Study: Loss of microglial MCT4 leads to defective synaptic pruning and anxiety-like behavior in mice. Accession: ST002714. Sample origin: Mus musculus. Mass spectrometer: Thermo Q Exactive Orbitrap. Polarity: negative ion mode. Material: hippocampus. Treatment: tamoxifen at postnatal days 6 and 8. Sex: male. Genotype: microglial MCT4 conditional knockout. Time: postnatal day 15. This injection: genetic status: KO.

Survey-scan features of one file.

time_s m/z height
227 200.892 2.7e6
227 96.959 1.7e6
227 135.893 1.4e6
227 278.870 1.3e6
227 180.940 1.1e6
227 155.000 8.4e5
227 320.880 7.3e5
227 360.839 5.6e5
227 96.975 4.8e5
227 201.892 4.0e5
227 123.968 3.9e5
227 124.965 2.5e5
227 280.866 2.4e5
227 242.903 1.8e5
227 205.866 1.5e5
227 156.996 1.4e5
227 300.874 1.4e5
227 203.868 1.4e5
227 202.890 1.1e5
227 440.812 1.1e5
227 474.792 1.1e5
227 134.893 1.3e7
227 276.874 2.7e6
227 98.970 1.8e6
227 198.896 1.6e6
227 94.979 1.6e6
227 178.944 1.4e6
227 238.911 1.1e6
227 240.907 1.0e6
227 132.899 6.8e5
227 318.884 6.0e5
227 277.874 5.2e5
227 356.847 4.7e5
227 176.948 4.7e5
227 221.121 4.4e5
227 103.002 3.1e5
227 436.820 2.9e5
227 378.851 2.4e5
227 199.896 2.3e5
227 416.814 2.2e5
227 292.899 1.6e5
227 241.906 1.6e5
227 260.913 1.6e5
227 316.889 1.5e5
227 258.918 1.5e5
227 239.911 1.5e5
227 392.824 1.5e5
227 138.889 1.3e5
227 179.943 1.2e5
227 298.878 1.2e5
227 376.855 1.1e5
227 196.885 1.0e5
227 236.915 3.8e5
227 88.986 1.8e5
229 196.901 8.4e5
229 155.000 8.3e5
229 239.077 5.0e5
229 354.851 4.2e5
229 274.879 2.5e5
229 76.968 2.2e5
229 352.856 2.1e5
229 240.870 1.7e5
229 299.098 1.5e5
229 237.871 1.3e5
229 238.869 1.2e5
229 234.872 1.2e5
230 96.968 1.2e6
230 194.905 2.4e6
230 195.905 3.8e5
230 192.910 1.2e5
231 78.957 3.7e5
231 254.900 1.4e5
231 96.968 2.1e6
233 216.853 1.2e6
233 162.892 5.5e5
233 133.013 1.2e5
233 294.831 1.1e6
233 155.000 8.0e5
233 78.957 4.9e5
233 94.979 2.7e6
233 174.040 3.4e5
233 347.039 1.5e5
233 95.979 1.4e5
233 135.944 1.4e5
233 292.836 1.2e5
233 316.778 1.2e5
234 96.968 2.4e6
234 217.853 2.7e5
235 214.858 1.3e5
235 196.894 3.8e5
235 164.894 2.2e5
235 158.892 2.2e5
235 140.010 1.9e5
235 296.820 1.6e5
235 161.099 1.0e5
236 140.985 1.3e5
237 91.029 1.7e5
238 160.891 4.0e5
238 156.894 3.5e5
238 174.946 2.7e5
240 78.957 3.8e5
240 132.899 1.6e5
240 162.892 5.3e5
240 159.893 3.6e5
240 161.893 2.1e5
242 92.024 1.1e5
246 116.927 2.5e6
247 83.023 3.3e5
247 340.795 1.3e5
249 83.023 4.6e5
250 156.894 3.0e5
250 106.040 4.0e5
250 272.883 1.4e5
252 134.972 1.5e5
252 141.015 1.0e6
252 127.000 7.4e5
252 83.023 5.2e5
252 99.005 1.8e5
252 176.983 1.3e5
253 112.984 4.7e5
256 83.023 6.2e5
256 134.972 1.4e5
257 162.892 5.1e5
257 159.893 3.4e5
257 156.894 3.0e5
257 158.892 1.9e5
257 140.985 2.1e5
258 83.023 6.3e5
264 83.023 6.4e5
264 141.016 4.7e5
264 95.979 1.1e5
264 98.023 1.1e5
267 94.979 1.9e6
269 116.927 1.2e6
269 94.979 2.0e6
269 83.023 6.2e5
269 155.000 4.8e5
269 117.927 1.5e5
271 95.979 1.0e5
275 155.000 4.0e5
275 117.927 1.4e5
277 162.892 2.9e5
277 116.927 1.0e6
279 83.023 5.3e5
281 83.024 4.2e5
285 83.023 5.6e5
286 94.979 1.8e6
286 83.023 6.1e5
286 140.985 1.6e5
288 141.016 2.8e5
289 83.023 5.8e5
289 98.023 1.0e5
290 94.979 1.4e6
291 141.016 2.6e5
291 98.023 1.1e5
293 94.979 1.6e6
294 83.023 5.6e5
294 117.927 1.1e5
298 94.979 1.3e6
